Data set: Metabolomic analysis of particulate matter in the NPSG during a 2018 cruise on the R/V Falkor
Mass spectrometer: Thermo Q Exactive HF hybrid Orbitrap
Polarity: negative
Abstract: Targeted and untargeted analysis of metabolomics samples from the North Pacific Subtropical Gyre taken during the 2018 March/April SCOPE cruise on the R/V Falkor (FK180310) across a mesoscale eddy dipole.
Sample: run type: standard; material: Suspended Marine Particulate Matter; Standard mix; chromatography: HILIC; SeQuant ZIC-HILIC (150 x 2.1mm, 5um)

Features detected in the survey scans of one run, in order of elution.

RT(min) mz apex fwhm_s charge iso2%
10.84 256.947 1.2e5 4 - -
10.85 61.002 4.7e5 7 - -
10.85 353.085 1.1e5 9 - -
10.87 219.051 6.2e5 11 - -
10.87 217.108 1.3e5 5 - -
10.87 206.075 1.2e5 25 - -
10.88 220.179 2.0e5 91 - -
10.90 60.967 5.5e5 6 - -
10.90 310.898 1.1e5 33 - -
10.91 61.027 2.4e5 70 - -
10.93 84.008 1.2e5 6 - -
10.94 337.907 7.4e5 171 - -
10.94 61.017 6.7e5 6 - -
10.94 60.967 5.8e5 8 - -
10.94 339.905 3.9e5 50 - -
10.94 61.009 1.8e5 49 - -
10.94 60.957 1.6e5 8 - -
10.97 60.982 6.2e5 8 - -
10.99 311.898 1.9e5 14 - -
10.99 60.974 1.6e5 29 - -
11.00 157.000 1.5e5 105 - -
11.00 213.149 1.1e5 7 - -
11.02 157.015 1.4e5 12 - -
11.02 78.918 1.2e5 18 - -
11.03 60.870 5.8e5 14 - -
11.05 221.067 1.4e5 9 - -
11.05 75.008 1.2e5 55 - -
11.05 136.979 1.1e5 22 - -
11.05 98.024 9.8e4 12 - -
11.06 74.024 1.2e5 9 - -
11.06 172.062 1.1e5 14 - -
11.06 111.019 1.1e5 6 - -
11.08 219.087 1.4e5 15 - -
11.09 207.953 1.2e5 5 - -
11.09 111.936 1.1e5 10 - -
11.09 233.191 1.1e5 7 - -
11.11 255.923 1.4e5 18 - -
11.11 226.054 1.1e5 22 - -
11.12 60.967 4.2e5 5 - -
11.12 187.097 9.8e4 14 - -
11.14 60.870 5.9e5 17 - -
11.14 192.972 4.1e5 193 - -
11.15 68.013 2.6e5 8 - -
11.15 90.009 2.0e5 14 - -
11.15 174.941 1.9e5 57 - -
11.15 201.077 1.5e5 16 - -
11.15 121.040 1.3e5 13 - -
11.15 193.973 1.2e5 22 - -
11.15 134.986 1.1e5 13 - -
11.17 206.952 3.8e5 188 - -
11.17 157.086 1.2e5 13 - -
11.17 213.149 1.0e5 10 - -
11.18 105.045 3.5e5 5 - -
11.18 61.027 2.6e5 18 - -
11.18 122.035 2.5e5 18 - -
11.18 137.035 1.2e5 16 - -
11.21 150.959 1.6e5 52 - -
11.21 125.899 1.3e5 40 - -
11.23 351.041 7.0e5 19 - -
11.23 311.399 1.6e5 36 - -
11.23 157.015 1.2e5 11 - -
11.24 191.975 4.3e5 233 - -
11.26 199.170 3.0e5 45 - -
11.27 208.949 1.3e5 29 - -
11.27 289.130 1.3e5 33 - -
11.27 60.016 1.3e5 9 - -
11.29 171.067 2.8e5 6 - -
11.29 214.048 2.6e5 14 - -
11.29 147.067 1.9e5 12 - -
11.33 83.024 7.4e5 7 - -
11.33 162.067 1.9e5 5 - -
11.33 124.051 1.5e5 19 - -
11.33 99.019 1.3e5 4 - -
11.35 173.045 2.9e5 121 - -
11.36 227.293 2.3e5 38 - -
11.36 136.979 1.0e5 15 - -
11.39 101.023 1.5e5 127 - -
11.42 157.015 1.6e5 34 - -
11.42 138.066 1.6e5 19 - -
11.42 196.025 1.3e5 20 - -
11.44 102.055 6.0e5 11 - -
11.44 60.870 6.0e5 6 - -
11.44 244.017 2.4e5 10 - -
11.44 86.024 1.8e5 13 - -
11.44 111.055 1.7e5 9 - -
11.44 60.976 1.7e5 8 - -
11.44 186.933 9.9e4 5 - -
11.46 128.034 6.2e5 13 - -
11.46 110.035 1.7e5 12 - -
11.46 124.051 1.7e5 10 - -
11.46 173.082 1.3e5 18 - -
11.46 93.008 1.1e5 5 - -
11.47 61.017 7.1e5 7 - -
11.47 140.965 4.0e5 174 - -
11.47 146.071 1.6e5 17 - -
11.47 144.056 1.5e5 7 - -
11.47 221.067 1.2e5 22 - -
11.47 190.073 1.1e5 6 - -
11.49 202.003 1.5e5 8 - -
11.50 161.045 5.8e5 22 - -
11.50 189.040 1.8e5 23 - -
11.50 94.963 9.9e4 12 - -
11.53 194.996 3.9e5 8 - -
11.53 127.039 1.6e5 29 - -
11.53 60.979 1.5e5 16 - -
11.53 339.025 1.1e5 9 - -
11.55 61.027 2.3e5 14 - -
11.55 61.004 1.3e5 14 - -
11.56 148.051 5.1e5 4 - -
11.56 68.013 4.4e5 24 - -
11.56 157.997 1.6e5 105 - -
11.56 187.062 1.6e5 12 - -
11.56 133.040 1.5e5 7 - -
11.56 202.073 1.3e5 8 - -
11.56 125.035 1.2e5 10 - -
11.58 61.009 1.3e5 33 - -
11.58 78.918 1.2e5 5 - -
11.59 61.036 2.0e5 33 - -
11.61 60.870 3.9e5 6 - -
11.61 61.027 2.2e5 5 - -
11.62 191.056 2.5e5 20 - -
11.62 352.146 2.2e5 14 - -
11.62 375.119 2.1e5 11 - -
11.62 196.025 1.3e5 7 - -
11.62 146.024 1.2e5 66 - -
11.64 60.947 2.1e5 52 - -
11.64 198.078 1.7e5 16 - -
11.65 61.017 6.2e5 6 - -
11.65 60.974 1.7e5 49 - -
11.67 341.109 1.3e5 11 - -
11.67 137.035 1.1e5 18 - -
11.70 560.876 1.4e5 13 - -
11.71 60.870 5.3e5 11 - -
11.71 172.010 2.2e5 9 - -
11.73 132.029 6.8e5 11 - -
11.73 177.040 1.6e5 14 - -
11.73 193.973 1.4e5 19 - -
11.73 171.102 1.0e5 8 - -
11.74 111.936 1.4e5 29 - -
11.79 60.967 6.4e5 5 - -
11.79 139.937 2.2e5 22 - -
11.79 157.000 1.3e5 40 - -
11.79 219.088 1.2e5 31 - -
11.79 429.126 1.1e5 8 - -
11.80 118.040 5.2e5 8 - -
11.80 133.051 2.9e5 13 - -
11.80 227.290 1.9e5 21 - -
11.80 85.028 1.7e5 87 - -
11.80 215.093 1.5e5 15 - -
11.80 256.947 1.3e5 20 - -
11.82 208.949 1.1e5 20 - -
11.82 348.870 1.0e5 4 - -
11.83 311.897 1.4e5 21 - -
11.83 196.025 1.1e5 16 - -
11.85 259.119 1.4e5 41 - -
11.85 80.916 1.0e5 8 - -
11.86 60.870 4.7e5 13 - -
11.88 171.102 1.0e5 12 - -
11.89 92.024 7.1e5 5 - -
11.89 120.056 6.0e5 5 - -
11.89 122.035 5.4e5 5 - -
11.89 121.051 5.4e5 7 - -
11.89 131.035 5.1e5 11 - -
11.89 130.040 5.0e5 6 - -
11.89 65.013 4.9e5 8 - -
11.89 157.051 4.9e5 14 - -
11.89 105.045 4.8e5 6 - -
11.89 93.008 4.7e5 7 - -
11.89 150.066 4.6e5 17 - -
11.89 118.040 4.5e5 6 - -
11.89 60.982 4.4e5 5 - -
11.89 163.062 4.4e5 13 - -
11.89 90.009 4.1e5 6 - -
11.89 66.009 3.9e5 7 - -
11.89 133.051 3.8e5 9 - -
11.89 81.045 3.8e5 5 - -
11.89 159.066 3.8e5 6 - -
11.89 65.997 3.5e5 9 - -
11.89 186.078 3.4e5 22 - -
11.89 107.024 3.1e5 11 - -
11.89 95.024 3.1e5 7 - -
11.89 124.051 3.1e5 10 - -
11.89 189.078 2.9e5 7 - -
11.89 108.019 2.8e5 6 - -
11.89 162.067 2.5e5 21 - -
11.89 111.055 2.4e5 16 - -
11.89 138.066 2.4e5 5 - -
11.89 121.040 2.2e5 8 - -
11.89 99.019 1.9e5 7 - -
11.89 133.040 1.9e5 6 - -
11.89 146.072 1.8e5 11 - -
11.89 149.046 1.8e5 8 - -
11.89 146.035 1.7e5 18 - -
11.89 172.062 1.7e5 18 - -
11.89 160.051 1.6e5 13 - -
11.89 96.056 1.6e5 8 - -
11.89 125.035 1.6e5 12 - -
11.89 310.898 1.3e5 14 - -
11.89 111.019 1.3e5 8 - -
11.89 136.948 1.0e5 5 - -
